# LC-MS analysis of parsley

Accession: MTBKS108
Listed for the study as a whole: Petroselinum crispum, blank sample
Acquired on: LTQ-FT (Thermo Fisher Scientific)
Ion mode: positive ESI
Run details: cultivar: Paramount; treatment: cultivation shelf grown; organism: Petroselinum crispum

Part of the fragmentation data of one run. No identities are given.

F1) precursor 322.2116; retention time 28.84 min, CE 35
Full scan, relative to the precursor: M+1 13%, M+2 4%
112.1465, 2;
129.1106, 2;
146.1619, 4;
155.1512, 11;
177.0706, 16;
234.1602, 41;
248.1539, 32;
251.1280, 12;
265.1291, 8;
305.2622, 100

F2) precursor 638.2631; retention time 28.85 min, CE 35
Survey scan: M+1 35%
285.1269, 10;
293.2390, 29;
296.7870, 8;
299.2172, 8;
310.7886, 8;
320.1204, 25;
320.9180, 94;
329.8454, 9;
338.8196, 100;
357.2169, 8;
379.9719, 12;
441.9712, 9;
449.9188, 11;
450.9281, 6;
454.4744, 10;
455.1838, 6;
457.1653, 7;
461.1227, 24;
462.2964, 24;
472.9567, 44;
474.5314, 10;
476.3663, 17;
488.2042, 14;
489.9321, 12;
491.2006, 43;
504.0832, 12;
505.1121, 9;
508.3199, 11;
509.3636, 14;
551.6512, 15;
572.3595, 7;
578.3204, 11;
593.0684, 12;
602.4576, 15;
619.5524, 46;
620.3923, 37

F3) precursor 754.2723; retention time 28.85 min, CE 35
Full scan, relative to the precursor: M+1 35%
327.1752, 2;
387.1793, 6;
393.1841, 3;
460.3472, 14;
474.3664, 4;
485.9365, 2;
493.5160, 9;
506.8585, 4;
548.4420, 4;
550.3412, 17;
553.5084, 3;
554.1431, 6;
555.3421, 11;
574.2465, 14;
578.2989, 12;
584.5105, 100;
590.3235, 9;
608.4904, 3;
622.8492, 2;
625.3600, 21;
635.3563, 5;
659.6167, 15;
696.6367, 28;
709.6884, 9;
735.4000, 7;
736.2376, 15;
738.5666, 13

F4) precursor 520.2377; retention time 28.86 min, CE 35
166.0629, 100;
167.0779, 3;
298.1260, 6;
337.3989, 2;
355.1652, 8;
373.0568, 3;
502.1234, 24

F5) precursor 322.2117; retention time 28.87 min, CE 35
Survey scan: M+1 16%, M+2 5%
112.0890, 2;
129.0906, 3;
146.1081, 6;
155.0930, 12;
156.0603, 2;
177.0585, 17;
178.0768, 3;
234.1451, 38;
235.2323, 11;
248.1598, 33;
249.2360, 10;
251.1552, 10;
252.2136, 4;
265.1973, 9;
266.2548, 3;
305.2762, 100;
306.2715, 34

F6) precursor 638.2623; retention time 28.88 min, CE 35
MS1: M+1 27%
192.0792, 5;
230.2614, 7;
273.9835, 11;
293.1540, 43;
296.2714, 5;
297.2517, 21;
299.1710, 28;
318.0055, 7;
319.8969, 13;
320.8906, 85;
338.8632, 100;
344.1232, 7;
361.3870, 9;
366.0176, 5;
370.2299, 7;
408.2844, 9;
414.1861, 5;
458.4927, 7;
461.3376, 17;
462.2651, 12;
472.8637, 61;
473.8859, 10;
476.2323, 9;
477.4425, 10;
490.5372, 14;
491.3898, 15;
504.0292, 23;
509.1868, 8;
552.3513, 8;
562.1819, 15;
563.4506, 8;
595.6312, 8;
619.1627, 31;
620.3096, 18;
625.6194, 9;
629.2425, 6

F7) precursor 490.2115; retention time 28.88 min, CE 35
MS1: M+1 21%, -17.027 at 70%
162.9923, 5;
166.1180, 41;
176.9850, 3;
179.1605, 10;
234.2112, 3;
288.1565, 3;
293.2550, 10;
296.2838, 15;
297.0652, 6;
308.1505, 22;
310.2657, 6;
311.0403, 6;
314.3723, 3;
320.8374, 15;
325.1554, 19;
338.9850, 32;
342.1994, 8;
343.1826, 26;
344.2243, 6;
361.1081, 19;
368.2849, 5;
385.0991, 3;
389.6775, 3;
402.8358, 3;
404.2569, 4;
414.3645, 5;
415.3491, 14;
424.2066, 7;
445.3352, 3;
446.2407, 5;
453.7177, 6;
455.4092, 11;
466.8585, 3;
472.3141, 100;
473.0161, 55;
480.9118, 5

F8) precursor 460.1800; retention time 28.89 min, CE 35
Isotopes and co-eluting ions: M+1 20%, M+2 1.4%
166.0241, 100;
167.0026, 51;
168.1028, 29;
231.0764, 2;
301.0663, 3;
314.2549, 10;
341.1315, 2;
363.2897, 4;
416.3358, 2;
418.2221, 17;
426.3023, 2;
438.8009, 3;
443.1079, 3;
444.2964, 6

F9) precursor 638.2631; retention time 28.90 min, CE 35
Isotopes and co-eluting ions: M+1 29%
195.1673, 14;
239.1445, 14;
269.0175, 37;
293.0491, 62;
295.9071, 41;
296.7920, 22;
299.3557, 42;
303.1177, 19;
314.0974, 16;
314.8557, 15;
321.2077, 84;
339.1911, 71;
387.3452, 21;
404.1868, 13;
458.3396, 15;
461.1466, 24;
462.2333, 28;
472.7493, 100;
476.2382, 39;
489.2947, 22;
489.9511, 15;
504.2981, 32;
506.4005, 49;
507.5673, 22;
509.3459, 47;
517.5334, 26;
522.1334, 15;
573.6904, 17;
577.9281, 15;
594.4003, 18;
602.9979, 19;
606.2319, 33;
615.0828, 63;
619.5062, 92;
620.3306, 38;
628.9439, 20

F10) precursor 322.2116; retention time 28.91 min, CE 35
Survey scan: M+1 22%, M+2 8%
112.0009, 2;
129.0846, 3;
146.0945, 6;
155.0669, 13;
156.1567, 4;
172.2112, 2;
177.0038, 17;
178.0573, 3;
234.1316, 38;
235.1768, 16;
248.1632, 32;
249.2365, 14;
251.1598, 12;
252.1404, 6;
265.1547, 8;
266.2135, 3;
305.3059, 100;
306.2503, 51

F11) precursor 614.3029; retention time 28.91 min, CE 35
248.8571, 6;
257.9106, 16;
271.3283, 9;
287.1909, 47;
291.2529, 17;
320.1041, 18;
327.2509, 9;
367.1772, 14;
377.9919, 11;
382.9682, 6;
395.4305, 6;
413.3742, 17;
420.3183, 19;
436.1589, 12;
449.2520, 24;
464.0757, 7;
480.9185, 46;
481.5192, 8;
482.1607, 15;
485.4412, 6;
491.3940, 30;
495.0437, 10;
499.4855, 8;
507.3865, 11;
511.5407, 14;
528.2308, 100;
534.0991, 8;
555.4795, 13;
559.4554, 11;
567.9718, 16;
578.3740, 14;
589.1980, 18;
595.9810, 28;
596.5856, 10;
597.4611, 6;
604.8651, 23

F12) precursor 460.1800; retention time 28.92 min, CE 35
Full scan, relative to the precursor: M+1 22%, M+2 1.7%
166.0243, 100;
167.0517, 56;
168.1122, 15;
300.8958, 3;
314.2219, 7;
330.2296, 3;
372.1695, 3;
408.2819, 2;
418.2939, 7;
444.2997, 6

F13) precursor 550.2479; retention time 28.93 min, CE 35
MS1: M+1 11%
166.0298, 100;
222.9305, 8;
252.9478, 22;
258.9171, 4;
298.0607, 17;
385.2292, 11;
417.3045, 5;
418.1072, 5;
421.1226, 2;
514.4617, 2;
531.5756, 5;
532.3552, 4

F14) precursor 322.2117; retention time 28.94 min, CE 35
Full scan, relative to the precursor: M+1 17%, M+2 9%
112.1012, 2;
129.0919, 2;
146.1383, 5;
155.0692, 12;
156.0671, 2;
172.2036, 2;
176.9977, 16;
178.0423, 3;
234.1572, 39;
235.1876, 14;
248.1568, 32;
249.2020, 10;
251.1220, 14;
252.1561, 6;
265.1861, 8;
266.1612, 3;
305.2348, 100;
306.2325, 46

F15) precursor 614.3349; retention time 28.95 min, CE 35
262.2202, 12;
287.1528, 94;
297.9764, 54;
305.3295, 11;
310.2884, 18;
320.1044, 11;
335.2650, 21;
352.2217, 41;
374.1322, 35;
385.4195, 15;
395.0423, 11;
402.2297, 11;
419.3445, 29;
429.1364, 17;
442.1295, 12;
448.8052, 85;
464.4167, 35;
467.8736, 39;
482.3783, 58;
490.3403, 28;
493.0741, 39;
499.0968, 23;
499.7344, 14;
515.7784, 12;
528.0504, 100;
550.2402, 14;
557.9412, 13;
563.2435, 24;
567.3919, 28;
568.1610, 36;
570.4404, 20;
577.7341, 44;
591.7974, 31;
592.8903, 26;
595.8975, 92;
604.7321, 25

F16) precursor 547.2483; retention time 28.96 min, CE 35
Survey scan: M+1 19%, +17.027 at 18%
165.8275, 2;
220.1506, 61;
246.0423, 3;
338.3616, 2;
366.2156, 2;
371.4254, 5;
382.0336, 100;
414.6826, 4;
418.1837, 2;
461.1088, 3;
472.1340, 3;
480.9156, 3;
500.8938, 3;
511.3288, 5;
515.8981, 2;
527.0326, 3;
528.4312, 5;
529.2466, 7

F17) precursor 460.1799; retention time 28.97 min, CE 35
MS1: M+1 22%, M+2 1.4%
166.0276, 100

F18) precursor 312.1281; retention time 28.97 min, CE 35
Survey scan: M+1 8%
104.9831, 3;
126.9160, 2;
231.0854, 19;
248.9645, 10;
259.1018, 6;
276.8872, 100

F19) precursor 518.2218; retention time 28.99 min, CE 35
166.0845, 100;
281.0673, 3;
299.2737, 7;
317.1152, 5;
334.9860, 9;
353.0165, 2;
500.1700, 3

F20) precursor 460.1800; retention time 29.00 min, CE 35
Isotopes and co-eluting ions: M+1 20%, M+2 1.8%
166.0894, 100

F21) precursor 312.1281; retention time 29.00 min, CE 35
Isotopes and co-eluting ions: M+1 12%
104.9439, 3;
230.9713, 24;
248.3048, 2;
249.0723, 9;
259.0463, 6;
276.8965, 100

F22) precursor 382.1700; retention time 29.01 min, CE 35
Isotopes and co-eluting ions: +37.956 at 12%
166.0700, 3;
220.0931, 100;
364.3817, 2

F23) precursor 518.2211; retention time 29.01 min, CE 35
166.0855, 100;
172.9736, 2;
280.9512, 3;
299.1658, 6;
316.9807, 6;
335.1541, 9;
352.4138, 3;
500.4642, 5

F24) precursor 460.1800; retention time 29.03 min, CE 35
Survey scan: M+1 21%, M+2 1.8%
166.0323, 100

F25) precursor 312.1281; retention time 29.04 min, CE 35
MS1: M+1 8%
104.9844, 3;
231.0007, 23;
248.9371, 12;
259.0082, 6;
276.8915, 100

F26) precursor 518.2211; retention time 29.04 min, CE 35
166.0850, 100;
281.0515, 2;
299.0234, 4;
317.1423, 5;
335.0017, 9;
499.8835, 2

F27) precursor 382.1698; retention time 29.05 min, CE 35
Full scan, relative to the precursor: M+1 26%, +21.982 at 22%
202.1601, 3;
220.1506, 100;
364.2917, 5

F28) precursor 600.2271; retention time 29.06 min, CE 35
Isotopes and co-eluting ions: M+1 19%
223.9205, 11;
226.1301, 17;
261.0182, 11;
273.2990, 25;
297.9822, 99;
336.1053, 16;
385.2479, 9;
387.1188, 22;
397.3504, 18;
409.0822, 13;
410.2957, 11;
419.2766, 13;
420.1255, 22;
430.2590, 35;
435.1059, 39;
437.1751, 18;
438.3772, 13;
453.1607, 10;
460.0132, 12;
467.4546, 16;
468.3692, 10;
470.3672, 100;
472.4172, 20;
484.1141, 14;
485.3221, 23;
495.5735, 39;
511.1899, 9;
519.3653, 11;
538.5468, 20;
553.0809, 12;
554.4078, 13;
556.1747, 39;
576.6392, 32;
581.6456, 57;
582.4225, 54;
583.3115, 20

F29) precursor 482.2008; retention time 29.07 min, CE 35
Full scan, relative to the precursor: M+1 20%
166.0049, 100;
320.2631, 6;
334.2584, 2;
335.3741, 2;
353.1597, 4;
396.0508, 6;
400.3739, 3;
437.2805, 3;
438.3648, 8;
464.2090, 15;
468.5421, 2;
469.6662, 3;
473.2105, 2

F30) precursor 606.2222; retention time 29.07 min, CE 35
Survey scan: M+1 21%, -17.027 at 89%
208.1662, 29;
232.9928, 46;
263.0761, 25;
305.0235, 62;
306.1029, 33;
357.7622, 68;
375.2280, 24;
393.1085, 55;
395.2328, 35;
396.7997, 29;
405.4214, 83;
412.3289, 44;
426.8887, 34;
429.9956, 34;
443.1694, 77;
455.5477, 37;
456.4428, 34;
458.3857, 59;
459.1920, 31;
469.2927, 44;
485.4075, 44;
490.1887, 53;
500.3759, 50;
504.3832, 30;
518.5518, 62;
526.1832, 24;
530.4620, 27;
550.4017, 49;
552.8990, 74;
560.0332, 78;
563.1142, 39;
569.2063, 37;
570.4723, 36;
587.5682, 100;
588.2620, 48;
589.3438, 25

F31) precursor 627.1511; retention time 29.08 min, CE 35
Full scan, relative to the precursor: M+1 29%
204.2281, 2;
316.0353, 4;
333.0831, 4;
349.3130, 4;
374.1167, 2;
446.8410, 3;
464.1797, 8;
482.9839, 4;
497.2129, 14;
498.3148, 3;
538.3664, 6;
539.2519, 100;
551.1532, 3;
565.4302, 3;
566.2845, 3;
581.1583, 2;
583.2778, 7;
608.3741, 3;
609.2804, 8

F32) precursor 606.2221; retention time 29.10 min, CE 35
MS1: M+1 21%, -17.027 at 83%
233.0820, 17;
284.1135, 14;
292.0141, 23;
297.2039, 28;
312.1754, 21;
315.3084, 29;
318.0663, 19;
319.2539, 28;
343.4026, 14;
355.2342, 14;
376.2447, 13;
391.3693, 47;
394.7703, 28;
398.1166, 28;
405.3223, 24;
415.3195, 14;
417.2891, 14;
427.4593, 33;
442.1750, 18;
443.1906, 44;
443.9413, 45;
454.2083, 17;
458.0408, 15;
459.1634, 44;
472.5670, 40;
473.5349, 100;
474.6948, 30;
475.7764, 18;
500.4948, 17;
513.3745, 16;
525.9389, 15;
531.2039, 15;
544.1979, 25;
552.3495, 21;
560.0238, 32;
588.4836, 57

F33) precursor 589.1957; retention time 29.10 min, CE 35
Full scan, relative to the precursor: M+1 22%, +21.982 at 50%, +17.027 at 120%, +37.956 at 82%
230.2396, 14;
230.9309, 9;
240.9946, 10;
242.1667, 7;
244.9154, 9;
251.2928, 16;
284.3469, 14;
305.1800, 14;
324.1763, 9;
352.2029, 11;
372.2748, 12;
397.2886, 23;
405.2362, 18;
412.9993, 100;
425.1809, 8;
427.2822, 33;
436.1667, 9;
441.1299, 12;
442.1234, 9;
443.1295, 12;
449.1813, 7;
456.6930, 24;
478.4188, 10;
500.1580, 6;
501.3290, 8;
515.4416, 20;
523.6332, 9;
525.1599, 29;
526.4228, 14;
529.3504, 5;
545.3311, 18;
570.3526, 26;
571.5968, 30;
572.3198, 10;
579.7097, 21;
581.1339, 16

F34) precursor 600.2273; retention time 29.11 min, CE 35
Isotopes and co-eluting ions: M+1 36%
181.0748, 15;
229.1409, 14;
248.9026, 24;
255.1766, 22;
284.1631, 20;
298.1193, 65;
308.3445, 16;
354.9197, 14;
357.2408, 25;
364.0896, 12;
417.2840, 29;
419.1249, 24;
430.3827, 19;
437.4169, 48;
452.5276, 17;
453.3297, 14;
460.0093, 18;
465.8666, 16;
467.0591, 12;
468.4356, 65;
470.2064, 100;
494.8735, 19;
495.5118, 26;
499.3373, 13;
510.1609, 19;
526.8742, 26;
538.2396, 31;
552.5753, 27;
554.1220, 45;
556.1464, 42;
570.7929, 32;
577.9089, 14;
581.2573, 56;
582.0845, 80;
583.0562, 13;
588.2178, 47

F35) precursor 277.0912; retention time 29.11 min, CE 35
98.9207, 4;
127.0659, 7;
148.1370, 3;
177.0604, 8;
178.9615, 3;
185.1092, 2;
196.1434, 6;
198.8513, 3;
230.9920, 43;
231.9152, 4;
233.0927, 7;
235.2135, 100;
236.0639, 3;
246.1155, 5;
253.2212, 4;
258.1946, 5;
259.1823, 21;
261.1817, 4;
268.0558, 3

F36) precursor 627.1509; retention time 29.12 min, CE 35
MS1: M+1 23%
258.9628, 2;
289.1426, 3;
307.2241, 4;
308.0645, 3;
319.1427, 3;
335.1567, 3;
349.1138, 11;
349.7139, 3;
355.1889, 2;
400.3380, 5;
451.6656, 3;
463.7857, 4;
465.2578, 6;
471.2501, 2;
479.3681, 4;
494.3505, 3;
495.5396, 3;
497.2338, 26;
504.2565, 3;
511.8232, 3;
521.2007, 2;
531.7849, 3;
539.1417, 100;
541.3154, 2;
583.2877, 14;
591.5397, 6;
595.0885, 2;
609.4559, 3

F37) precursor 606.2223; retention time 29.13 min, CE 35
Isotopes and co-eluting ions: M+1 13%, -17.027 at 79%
239.0268, 34;
308.3240, 40;
311.9987, 25;
328.1223, 17;
365.0276, 35;
386.0236, 23;
399.1013, 76;
405.1848, 25;
414.2905, 19;
423.4007, 69;
430.2169, 100;
443.4073, 81;
444.1918, 18;
453.9634, 58;
459.2131, 29;
461.2639, 49;
473.2289, 94;
474.4308, 75;
476.2966, 25;
488.1219, 53;
490.2605, 19;
491.5630, 38;
507.9233, 38;
512.2575, 69;
526.3677, 39;
530.4327, 43;
541.9173, 38;
543.2631, 33;
544.3162, 91;
551.6017, 20;
560.6567, 19;
562.2197, 41;
570.0887, 37;
587.2745, 37;
588.3920, 96;
589.4184, 26

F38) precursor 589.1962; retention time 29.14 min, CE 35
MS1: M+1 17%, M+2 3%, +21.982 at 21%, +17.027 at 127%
176.1344, 18;
181.0902, 20;
231.0954, 32;
243.1721, 12;
245.2849, 29;
261.0225, 17;
291.3600, 10;
299.9638, 32;
303.0686, 24;
308.2242, 13;
335.0980, 41;
338.4018, 15;
352.0674, 10;
377.3232, 25;
406.0407, 22;
413.0326, 100;
424.2318, 12;
426.9377, 24;
439.1128, 12;
440.0521, 47;
443.3785, 15;
456.2006, 14;
473.7075, 13;
501.2927, 16;
504.4391, 12;
505.8021, 15;
516.2676, 17;
519.3956, 34;
524.7534, 38;
542.0511, 18;
545.3769, 19;
556.5405, 56;
570.6510, 92;
571.5663, 96;
572.5191, 17;
575.3530, 20

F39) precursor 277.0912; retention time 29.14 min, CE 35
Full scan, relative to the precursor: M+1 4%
83.9211, 6;
126.9615, 21;
130.1077, 3;
144.9062, 2;
147.9480, 12;
149.1227, 3;
177.1134, 20;
196.2254, 15;
199.1523, 4;
210.9846, 3;
217.0046, 3;
220.9273, 4;
228.9787, 3;
231.0098, 62;
235.1435, 100;
241.2658, 4;
246.3055, 5;
249.1450, 10;
259.1041, 43;
260.0961, 9;
262.0000, 3;
268.1415, 11

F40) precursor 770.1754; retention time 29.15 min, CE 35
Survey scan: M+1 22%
512.1496, 2;
538.3483, 2;
554.2607, 5;
566.1750, 38;
623.2602, 2;
641.3083, 100;
677.2468, 3;
695.2100, 16;
752.3891, 7
